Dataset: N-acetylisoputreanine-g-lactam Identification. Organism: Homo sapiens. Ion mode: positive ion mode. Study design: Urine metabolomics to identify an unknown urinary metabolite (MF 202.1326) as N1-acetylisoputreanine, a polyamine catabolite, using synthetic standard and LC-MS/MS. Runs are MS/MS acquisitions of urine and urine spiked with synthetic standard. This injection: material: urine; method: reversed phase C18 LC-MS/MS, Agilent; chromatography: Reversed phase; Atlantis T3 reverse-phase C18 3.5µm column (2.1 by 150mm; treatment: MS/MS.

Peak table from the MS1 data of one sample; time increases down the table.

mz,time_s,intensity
199.100,1672,1.6e5
221.082,1672,9.3e4
288.221,1678,2.8e5
312.221,1682,9.2e4
591.327,1682,2.2e5
326.202,1683,3.5e5
593.344,1690,2.6e5
957.449,1690,1.1e5
281.154,1694,1.0e5
300.222,1695,3.5e5
170.063,1698,2.6e5
245.097,1698,1.8e5
402.290,1699,1.0e5
595.361,1705,9.2e5
330.232,1705,1.0e5
504.216,1707,3.0e5
149.025,1709,1.0e5
374.258,1721,8.8e4
344.248,1724,1.1e5
475.255,1726,1.7e5
356.248,1730,1.1e5
302.239,1731,3.8e6
271.170,1731,4.7e5
302.451,1731,1.3e5
504.216,1731,8.0e4
358.156,1739,1.6e5
165.093,1739,7.5e4
314.238,1744,5.7e5
312.223,1751,4.8e5
285.138,1755,1.8e5
267.128,1755,1.3e5
461.174,1755,7.7e4
171.104,1756,5.9e5
189.115,1756,3.4e5
206.142,1756,1.6e5
249.146,1756,9.1e4
478.201,1756,8.6e4
211.102,1757,1.2e5
130.067,1757,9.4e4
365.198,1759,1.0e5
443.162,1759,9.2e4
227.099,1765,1.6e5
167.074,1765,7.8e4
332.195,1771,1.6e5
253.148,1777,1.1e5
314.239,1779,1.1e6
245.142,1782,1.6e5
227.131,1782,1.3e5
318.214,1785,9.9e4
389.187,1786,1.4e5
407.198,1786,1.3e5
424.225,1787,1.9e5
458.210,1787,3.1e5
501.218,1787,8.0e4
315.241,1788,2.1e5
211.137,1788,9.9e4
356.249,1792,1.9e5
271.170,1792,2.6e5
338.237,1796,8.3e4
346.265,1804,2.9e5
201.116,1804,1.6e5
183.104,1805,1.6e5
248.173,1807,8.4e5
231.146,1807,2.3e5
999.465,1810,8.9e5
347.176,1814,2.8e5
364.203,1814,1.8e5
153.129,1814,9.0e4
402.290,1814,7.9e4
311.155,1814,8.8e4
358.266,1816,1.6e6
183.104,1824,1.7e5
201.117,1824,1.1e5
511.291,1832,8.0e4
447.230,1834,9.9e4
469.212,1834,8.0e4
316.253,1837,2.4e5
472.226,1841,8.6e4
267.128,1846,1.3e5
365.236,1846,7.7e4
328.255,1855,7.7e5
316.253,1858,1.5e5
254.143,1862,2.1e5
297.152,1862,9.8e4
389.170,1870,1.3e5
340.254,1874,2.3e5
274.188,1876,2.4e5
197.123,1876,1.1e5
285.186,1879,1.5e5
642.360,1882,1.2e5
202.147,1883,4.2e5
274.188,1887,3.4e5
513.307,1893,1.0e5
603.322,1897,1.3e5
435.230,1912,1.5e5
417.218,1912,8.1e4
601.307,1919,1.6e5
558.299,1919,9.0e4
452.256,1920,1.5e5
342.269,1922,2.0e5
543.299,1931,1.2e5
307.207,1935,2.7e5
553.304,1939,2.4e5
749.391,1943,6.4e5
781.415,1943,1.9e5
411.210,1950,7.9e4
543.290,1951,1.4e5
273.174,1966,9.2e4
823.431,1978,2.2e6
541.274,1982,8.9e4
555.320,1984,5.4e5
560.316,1991,1.4e5
603.322,1991,9.9e4
498.278,1994,7.8e4
223.101,1999,1.4e5
449.263,2018,7.5e4
466.323,2022,1.4e5
462.206,2034,2.2e5
269.144,2034,1.1e5
177.042,2042,1.8e5
350.223,2042,1.4e5
393.230,2042,8.8e4
139.150,2042,1.0e5
315.188,2042,7.5e4
427.168,2051,9.8e4
462.206,2054,8.5e4
269.143,2054,2.3e5
251.133,2054,1.6e5
445.179,2054,1.6e5
466.324,2069,1.5e5
527.306,2080,5.1e5
484.300,2080,4.6e5
